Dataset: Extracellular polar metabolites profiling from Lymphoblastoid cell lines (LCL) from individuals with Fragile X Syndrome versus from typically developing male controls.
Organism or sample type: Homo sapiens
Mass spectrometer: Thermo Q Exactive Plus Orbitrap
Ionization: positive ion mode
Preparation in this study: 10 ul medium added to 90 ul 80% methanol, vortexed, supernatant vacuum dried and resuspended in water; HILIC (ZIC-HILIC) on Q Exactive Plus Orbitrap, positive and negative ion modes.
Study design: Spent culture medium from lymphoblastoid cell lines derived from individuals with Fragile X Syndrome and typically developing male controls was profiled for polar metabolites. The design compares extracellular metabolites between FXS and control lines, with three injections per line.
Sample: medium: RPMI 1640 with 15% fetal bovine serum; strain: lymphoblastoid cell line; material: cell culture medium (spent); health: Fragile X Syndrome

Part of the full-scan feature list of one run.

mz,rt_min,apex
175.131,0.18,2.6e4
286.237,0.18,2.2e4
116.962,0.20,3.0e4
138.128,0.20,2.8e4
186.112,0.20,2.0e4
140.143,0.22,3.3e4
134.096,0.22,2.9e4
162.907,0.22,2.6e4
211.108,0.22,2.5e4
154.159,0.25,2.6e4
314.268,0.27,2.8e4
850.783,0.27,2.5e4
228.196,0.27,2.4e4
152.143,0.30,2.7e4
155.997,0.30,2.5e4
117.960,0.30,2.4e4
213.123,0.30,2.4e4
154.123,0.32,3.1e4
121.040,0.32,3.1e4
142.159,0.32,2.8e4
160.097,0.32,2.6e4
214.180,0.32,2.3e4
178.159,0.32,2.3e4
208.181,0.32,2.1e4
177.077,0.35,3.8e4
168.175,0.35,2.9e4
183.088,0.35,2.3e4
163.086,0.35,1.9e4
253.923,0.39,2.7e4
158.129,0.42,2.3e4
154.134,0.42,2.3e4
228.123,0.42,2.2e4
126.077,0.42,2.1e4
226.180,0.42,2.1e4
526.476,0.44,3.4e4
204.124,0.44,2.4e4
79.022,0.44,2.4e4
175.119,0.44,2.2e4
210.124,0.44,2.0e4
183.168,0.44,1.9e4
131.126,0.47,2.5e4
88.095,0.47,2.5e4
145.985,0.49,5.2e4
141.051,0.49,2.1e4
171.157,0.49,2.0e4
296.045,0.52,3.5e4
188.129,0.52,3.0e4
178.086,0.54,2.5e4
201.160,0.54,2.3e4
436.342,0.54,1.9e4
116.082,0.57,3.7e4
170.081,0.57,2.6e4
199.108,0.57,2.5e4
198.112,0.57,2.4e4
88.051,0.57,2.4e4
760.219,0.57,2.3e4
205.086,0.57,2.0e4
319.895,0.59,3.4e4
231.206,0.59,2.9e4
343.295,0.59,2.8e4
121.040,0.59,2.7e4
230.248,0.59,2.7e4
114.104,0.59,2.6e4
168.138,0.59,2.5e4
154.061,0.59,2.5e4
209.153,0.59,2.3e4
100.112,0.61,3.6e5
150.112,0.61,2.7e4
360.362,0.61,2.5e4
142.159,0.61,2.2e4
102.103,0.64,3.1e4
163.123,0.64,2.7e4
202.207,0.64,2.3e4
241.179,0.64,2.1e4
144.077,0.66,3.0e4
285.334,0.66,2.8e4
138.128,0.66,2.6e4
286.237,0.66,2.5e4
135.080,0.66,2.3e4
259.201,0.66,2.1e4
130.154,0.69,9.1e4
174.007,0.69,2.4e4
126.076,0.69,2.3e4
114.104,0.71,3.3e4
88.079,0.71,3.1e4
152.093,0.71,2.8e4
170.065,0.71,2.4e4
314.269,0.71,2.1e4
141.983,0.74,3.1e4
133.105,0.74,2.7e4
140.038,0.74,2.5e4
140.068,0.76,3.4e4
168.065,0.76,2.5e4
146.092,0.76,2.4e4
710.516,0.78,2.9e4
132.150,0.78,2.7e4
127.073,0.78,2.7e4
388.253,0.78,2.1e4
130.164,0.81,8.5e4
130.166,0.81,3.6e4
178.086,0.81,3.1e4
206.103,0.81,2.7e4
226.180,0.81,2.3e4
130.155,0.83,8.0e4
184.889,0.83,4.9e4
156.102,0.83,3.6e4
184.170,0.83,3.4e4
197.103,0.83,3.3e4
160.152,0.83,1.8e4
130.154,0.86,1.0e5
142.142,0.86,2.6e4
155.997,0.86,2.3e4
300.202,0.86,2.2e4
274.910,0.88,5.0e4
198.185,0.88,3.0e4
127.062,0.88,2.8e4
74.072,0.88,2.4e4
169.108,0.91,3.7e4
102.103,0.91,2.8e4
371.162,0.93,2.8e4
79.022,0.93,2.3e4
227.175,0.93,2.2e4
99.067,0.95,4.0e4
168.946,0.95,3.9e4
214.180,0.95,3.4e4
161.165,0.95,2.9e4
187.098,0.95,2.8e4
475.316,0.95,2.0e4
188.005,0.95,1.9e4
327.300,0.98,3.8e4
283.175,0.98,3.0e4
133.076,0.98,2.9e4
180.077,0.98,2.9e4
204.223,0.98,2.7e4
216.124,0.98,2.6e4
170.065,0.98,2.5e4
131.081,0.98,2.4e4
133.063,0.98,2.4e4
250.051,0.98,2.2e4
156.113,1.00,4.0e4
153.113,1.00,3.8e4
74.099,1.00,3.7e4
114.104,1.00,3.1e4
208.108,1.00,2.1e4
218.211,1.03,3.2e4
88.079,1.03,3.0e4
212.164,1.03,2.8e4
285.180,1.03,2.0e4
213.123,1.05,3.0e4
160.097,1.05,2.6e4
116.962,1.05,2.5e4
152.118,1.05,2.1e4
209.128,1.05,2.1e4
160.109,1.08,4.0e4
74.080,1.08,4.0e4
179.118,1.08,3.2e4
232.169,1.08,2.9e4
204.124,1.08,2.5e4
88.078,1.10,7.4e4
120.056,1.10,2.8e4
113.112,1.10,2.4e4
113.082,1.13,3.6e4
149.071,1.13,3.0e4
259.201,1.13,2.5e4
197.103,1.13,2.2e4
360.362,1.15,2.9e4
139.061,1.15,2.7e4
306.181,1.15,2.1e4
311.305,1.15,2.1e4
234.918,1.17,5.5e4
154.053,1.20,3.9e4
206.025,1.20,3.7e4
168.158,1.20,3.3e4
207.124,1.20,3.1e4
131.082,1.20,3.1e4
183.088,1.20,3.1e4
206.067,1.20,2.7e4
344.227,1.20,2.6e4
112.018,1.20,2.3e4
343.295,1.22,2.9e4
216.124,1.22,2.8e4
171.185,1.25,3.1e4
196.108,1.25,2.9e4
141.051,1.25,2.8e4
144.077,1.25,2.8e4
285.334,1.25,2.4e4
209.153,1.25,2.3e4
89.073,1.25,2.3e4
213.123,1.27,3.1e4
75.094,1.27,2.7e4
158.129,1.27,2.6e4
146.092,1.27,2.2e4
314.269,1.27,2.1e4
119.061,1.27,1.9e4
206.139,1.30,3.5e4
224.881,1.30,3.3e4
425.446,1.30,2.9e4
204.223,1.30,2.5e4
152.107,1.32,2.4e4
155.997,1.32,2.3e4
